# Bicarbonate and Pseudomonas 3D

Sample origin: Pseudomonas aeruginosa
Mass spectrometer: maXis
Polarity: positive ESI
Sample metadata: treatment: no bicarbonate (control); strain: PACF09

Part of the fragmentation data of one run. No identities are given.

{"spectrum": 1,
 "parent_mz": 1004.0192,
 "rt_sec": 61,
 "ions": [[194.076,142],[554.041,150],[633.059,89],[647.342,126],[650.892,94],[651.866,123],[655.922,107],[671.634,115],[710.899,134],[722.901,157],[777.333,107],[826.130,139],[842.689,100],[902.877,165],[943.992,999],[944.175,94],[944.437,131],[944.992,265],[945.213,136],[945.825,105],[946.006,102],[950.133,97]]}

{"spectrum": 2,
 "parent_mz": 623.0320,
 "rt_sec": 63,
 "ions": [[84.095,151],[239.094,149],[258.124,176],[291.940,278],[310.022,209],[331.955,173],[371.015,157],[393.970,234],[395.961,146],[412.076,193],[413.992,231],[429.073,143],[440.037,168],[455.987,151],[475.990,239],[476.983,237],[477.983,503],[478.973,228],[540.009,842],[541.007,435],[557.461,149],[623.028,999]]}

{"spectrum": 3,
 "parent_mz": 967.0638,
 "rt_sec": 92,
 "ions": [[175.029,112],[205.089,78],[405.713,93],[544.598,140],[549.023,99],[618.016,78],[619.138,89],[642.260,76],[722.623,84],[747.939,82],[789.958,74],[809.299,89],[812.900,69],[818.714,82],[818.896,104],[873.884,80],[922.006,999],[922.126,71],[922.218,117],[923.007,396],[924.019,145],[926.352,78]]}

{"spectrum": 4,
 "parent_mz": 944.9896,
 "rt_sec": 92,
 "ions": [[229.974,394],[297.204,942],[420.083,591],[549.861,394],[610.832,788],[628.765,464],[724.040,520],[750.801,493],[756.471,732],[767.560,661],[773.762,366],[802.590,999],[824.993,436],[855.896,619],[866.864,394],[871.916,619],[881.191,352],[934.076,732],[934.258,520],[936.641,408],[944.987,914]]}

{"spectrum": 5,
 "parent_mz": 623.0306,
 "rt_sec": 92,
 "ions": [[82.978,157],[248.978,180],[268.989,169],[291.000,200],[331.947,152],[334.111,169],[334.929,155],[354.839,146],[393.960,272],[415.971,215],[424.958,152],[477.994,195],[478.985,160],[480.166,155],[517.157,155],[518.826,166],[540.002,790],[541.006,280],[558.013,469],[561.001,146],[580.317,152],[623.034,999]]}

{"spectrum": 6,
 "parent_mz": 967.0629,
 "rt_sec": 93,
 "ions": [[281.053,63],[351.194,59],[506.092,61],[536.087,54],[600.656,64],[605.577,47],[612.907,53],[622.035,71],[664.852,77],[678.793,54],[687.042,74],[726.958,110],[838.183,59],[909.897,49],[918.552,52],[921.416,60],[922.006,999],[922.093,135],[922.816,53],[923.003,265],[939.405,61],[943.967,65]]}

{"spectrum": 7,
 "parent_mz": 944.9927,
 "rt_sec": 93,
 "ions": [[309.204,269],[339.276,393],[429.205,213],[451.194,359],[543.661,241],[595.169,230],[608.780,174],[667.483,264],[686.943,381],[702.888,247],[705.668,208],[708.845,253],[712.682,264],[764.952,219],[789.970,241],[799.198,370],[806.808,163],[848.301,275],[853.613,236],[932.679,180],[934.665,185],[944.985,999]]}

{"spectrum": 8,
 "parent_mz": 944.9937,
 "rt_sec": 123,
 "ions": [[134.037,530],[221.008,432],[249.065,851],[452.551,727],[465.175,888],[571.202,654],[578.790,617],[603.900,691],[618.124,641],[625.893,691],[644.014,555],[651.805,493],[651.927,481],[684.985,493],[692.905,493],[732.763,419],[765.777,432],[767.896,469],[769.946,580],[798.591,530],[882.407,629],[944.994,999]]}

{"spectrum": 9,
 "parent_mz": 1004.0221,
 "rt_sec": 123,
 "ions": [[598.884,92],[622.773,76],[627.007,53],[641.841,53],[644.039,61],[645.841,84],[676.811,73],[773.077,61],[782.957,53],[792.027,82],[802.618,52],[827.684,73],[851.987,66],[854.019,131],[865.992,68],[888.795,57],[927.732,86],[943.989,999],[944.094,73],[944.774,63],[944.994,270],[946.013,66]]}

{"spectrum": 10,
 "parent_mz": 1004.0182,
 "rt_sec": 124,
 "ions": [[175.031,74],[243.001,59],[337.269,72],[385.242,84],[435.944,110],[579.948,90],[635.237,70],[723.917,84],[782.907,92],[809.622,59],[816.940,70],[847.641,94],[849.106,61],[922.001,76],[943.601,90],[943.990,999],[944.987,262],[945.110,72],[945.970,113],[945.991,82],[946.412,55],[985.004,88]]}

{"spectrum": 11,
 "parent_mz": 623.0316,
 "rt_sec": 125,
 "ions": [[112.051,172],[125.994,164],[170.151,262],[204.973,205],[247.950,210],[248.975,153],[289.927,150],[314.219,183],[326.173,205],[327.974,164],[333.269,147],[344.864,186],[375.963,158],[393.966,229],[455.985,319],[457.993,197],[477.987,448],[478.074,199],[540.007,265],[558.010,238],[567.797,177],[623.026,999]]}

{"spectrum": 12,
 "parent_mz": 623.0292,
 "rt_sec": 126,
 "ions": [[131.055,242],[135.937,238],[168.011,251],[185.947,246],[207.982,246],[292.937,251],[308.942,287],[329.971,264],[351.960,264],[369.959,246],[393.972,627],[395.971,318],[415.975,260],[419.041,255],[441.218,246],[458.920,300],[477.994,461],[515.120,246],[520.984,242],[540.006,905],[558.019,444],[623.032,999]]}

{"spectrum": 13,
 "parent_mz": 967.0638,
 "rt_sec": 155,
 "ions": [[226.111,97],[241.106,109],[425.245,128],[428.806,88],[542.230,121],[546.850,74],[610.920,109],[630.975,74],[663.868,90],[686.964,93],[746.961,104],[767.268,95],[783.741,104],[788.869,116],[829.000,116],[831.412,130],[922.012,999],[922.142,154],[923.012,534],[923.873,78],[924.048,145],[929.973,104]]}

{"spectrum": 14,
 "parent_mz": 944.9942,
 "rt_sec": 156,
 "ions": [[325.118,261],[360.048,354],[407.184,242],[536.791,199],[546.167,149],[558.081,261],[629.957,217],[632.824,192],[643.999,248],[644.034,199],[718.025,341],[723.206,155],[793.964,168],[836.791,267],[838.707,161],[852.301,149],[853.892,248],[875.065,186],[922.020,211],[935.097,180],[943.327,230],[944.989,999]]}

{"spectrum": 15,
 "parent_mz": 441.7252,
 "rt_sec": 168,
 "ions": [[124.135,112],[136.076,127],[138.059,103],[158.120,107],[215.134,219],[216.145,105],[233.069,999],[234.077,242],[267.147,107],[275.137,137],[303.692,108],[305.965,100],[312.146,110],[325.355,107],[331.189,98],[346.194,107],[346.830,118],[358.808,112],[360.674,122],[372.870,117],[391.184,98],[427.724,110]]}

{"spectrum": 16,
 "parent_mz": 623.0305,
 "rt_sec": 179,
 "ions": [[110.068,210],[211.026,189],[226.046,204],[250.048,207],[268.917,213],[286.145,192],[293.168,225],[298.130,189],[312.010,195],[319.206,183],[331.965,247],[434.037,189],[442.982,195],[452.120,189],[456.202,265],[477.996,615],[496.001,216],[540.005,999],[541.005,192],[558.019,341],[559.016,253],[623.030,743]]}

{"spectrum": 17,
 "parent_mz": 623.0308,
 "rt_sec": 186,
 "ions": [[140.068,173],[213.079,201],[249.160,269],[249.923,195],[286.138,173],[307.131,201],[319.217,183],[331.965,183],[370.950,170],[390.849,186],[392.045,195],[395.963,306],[399.165,192],[402.337,198],[428.127,170],[455.677,189],[475.994,260],[498.412,213],[539.998,476],[541.002,198],[572.790,173],[623.031,999]]}

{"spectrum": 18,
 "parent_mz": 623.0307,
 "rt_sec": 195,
 "ions": [[190.093,237],[250.074,208],[252.130,219],[268.999,244],[269.936,216],[331.949,244],[349.427,320],[385.274,241],[393.962,302],[393.996,277],[395.972,248],[400.855,223],[417.972,233],[455.990,338],[477.992,611],[497.858,219],[540.009,697],[541.009,363],[550.962,233],[558.017,330],[621.252,237],[623.026,999]]}

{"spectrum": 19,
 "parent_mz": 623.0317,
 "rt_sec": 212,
 "ions": [[113.068,212],[116.070,224],[136.062,212],[164.920,194],[201.117,203],[216.118,178],[290.956,209],[330.015,197],[333.018,197],[367.188,197],[393.964,218],[405.197,175],[415.967,181],[455.982,194],[475.981,501],[477.991,390],[478.052,178],[527.588,184],[540.000,424],[543.911,181],[558.018,360],[623.029,999]]}

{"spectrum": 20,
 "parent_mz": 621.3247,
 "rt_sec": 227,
 "ions": [[120.087,281],[133.070,258],[165.104,281],[165.940,238],[217.103,293],[248.160,238],[279.131,262],[283.197,305],[286.138,254],[294.954,246],[316.149,281],[320.129,258],[365.667,285],[405.209,491],[413.982,281],[435.218,278],[476.994,258],[540.003,999],[541.003,325],[558.019,329],[564.326,290],[618.614,254]]}

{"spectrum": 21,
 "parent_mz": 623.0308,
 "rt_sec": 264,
 "ions": [[112.114,297],[158.971,320],[206.072,311],[206.100,297],[225.998,311],[260.105,344],[289.940,278],[331.023,311],[346.057,306],[399.247,278],[411.983,353],[413.973,424],[414.338,278],[415.987,292],[449.861,273],[454.350,297],[470.955,273],[477.990,377],[479.374,358],[540.006,674],[558.021,419],[623.028,999]]}

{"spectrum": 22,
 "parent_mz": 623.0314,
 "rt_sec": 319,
 "ions": [[198.896,206],[218.906,242],[235.127,206],[250.004,219],[329.952,219],[334.202,213],[340.140,206],[376.962,216],[408.191,232],[413.970,265],[422.229,206],[455.995,206],[457.142,200],[477.148,197],[485.105,206],[494.254,203],[520.793,203],[540.007,393],[540.098,203],[540.759,219],[558.024,341],[623.034,999]]}

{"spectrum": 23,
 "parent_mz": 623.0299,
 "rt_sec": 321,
 "ions": [[127.116,481],[129.103,404],[150.072,473],[174.062,404],[229.914,488],[247.015,389],[274.939,389],[291.944,633],[338.197,458],[339.142,503],[374.027,412],[406.182,419],[412.928,427],[413.985,496],[429.996,435],[457.982,389],[471.102,458],[475.188,435],[511.145,435],[540.000,999],[541.000,518],[623.033,976]]}

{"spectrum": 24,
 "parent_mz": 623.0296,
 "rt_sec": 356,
 "ions": [[113.053,342],[125.034,365],[179.091,348],[200.078,320],[214.957,353],[270.007,359],[283.056,325],[292.202,370],[296.872,286],[331.951,297],[393.964,483],[396.937,286],[406.122,303],[406.999,342],[413.987,292],[477.984,455],[540.004,999],[551.051,415],[558.009,511],[585.798,325],[621.371,483],[623.030,881]]}

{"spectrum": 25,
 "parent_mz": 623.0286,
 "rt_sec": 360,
 "ions": [[84.044,419],[123.996,469],[204.079,339],[212.850,376],[286.929,333],[314.843,333],[325.079,389],[338.420,407],[380.804,419],[396.973,370],[411.975,382],[415.981,352],[425.212,376],[442.790,382],[456.998,376],[477.984,814],[494.065,364],[496.006,358],[540.007,647],[558.021,413],[621.193,450],[623.031,999]]}

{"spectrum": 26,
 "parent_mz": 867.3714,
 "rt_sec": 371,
 "ions": [[107.095,36],[118.968,30],[133.088,38],[321.205,27],[388.710,29],[437.189,39],[445.290,29],[446.759,26],[451.313,30],[453.165,999],[453.269,25],[454.171,362],[455.167,261],[456.172,33],[457.180,34],[480.140,29],[502.000,28],[511.297,29],[579.134,28],[594.485,25],[595.314,29],[638.959,28]]}

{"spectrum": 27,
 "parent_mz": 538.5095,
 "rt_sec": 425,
 "ions": [[144.125,129],[148.123,142],[201.160,125],[209.016,115],[251.175,119],[252.288,114],[255.125,114],[258.275,150],[264.271,999],[265.269,325],[282.283,179],[295.202,129],[337.185,129],[368.970,119],[373.355,112],[386.473,117],[445.370,123],[480.132,112],[481.147,112],[490.501,112],[517.226,117],[531.257,114]]}

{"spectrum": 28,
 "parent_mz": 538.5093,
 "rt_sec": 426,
 "ions": [[145.915,134],[181.119,125],[184.975,142],[209.237,130],[231.155,117],[252.263,119],[254.935,136],[264.266,999],[264.319,123],[265.273,302],[265.911,119],[282.279,210],[289.017,123],[299.151,119],[309.215,216],[313.184,156],[335.858,123],[368.916,123],[437.199,150],[493.283,140],[498.515,150],[508.309,226]]}

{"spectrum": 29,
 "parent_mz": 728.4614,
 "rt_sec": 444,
 "ions": [[251.260,138],[257.081,179],[310.947,138],[331.186,141],[366.294,143],[369.279,143],[373.255,174],[435.339,151],[441.285,286],[442.298,141],[443.141,212],[448.013,141],[455.122,161],[457.232,151],[547.362,138],[564.217,166],[602.700,151],[607.242,151],[632.975,164],[666.498,169],[726.503,138],[728.462,999]]}

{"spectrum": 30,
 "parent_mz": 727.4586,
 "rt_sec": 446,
 "ions": [[83.072,119],[131.089,133],[173.099,129],[182.035,117],[184.075,262],[221.147,143],[247.206,137],[279.164,125],[317.129,133],[317.157,115],[336.135,113],[341.311,143],[357.029,115],[377.228,137],[386.191,117],[406.298,115],[422.924,117],[512.134,127],[586.660,117],[693.372,121],[694.429,117],[727.455,999]]}
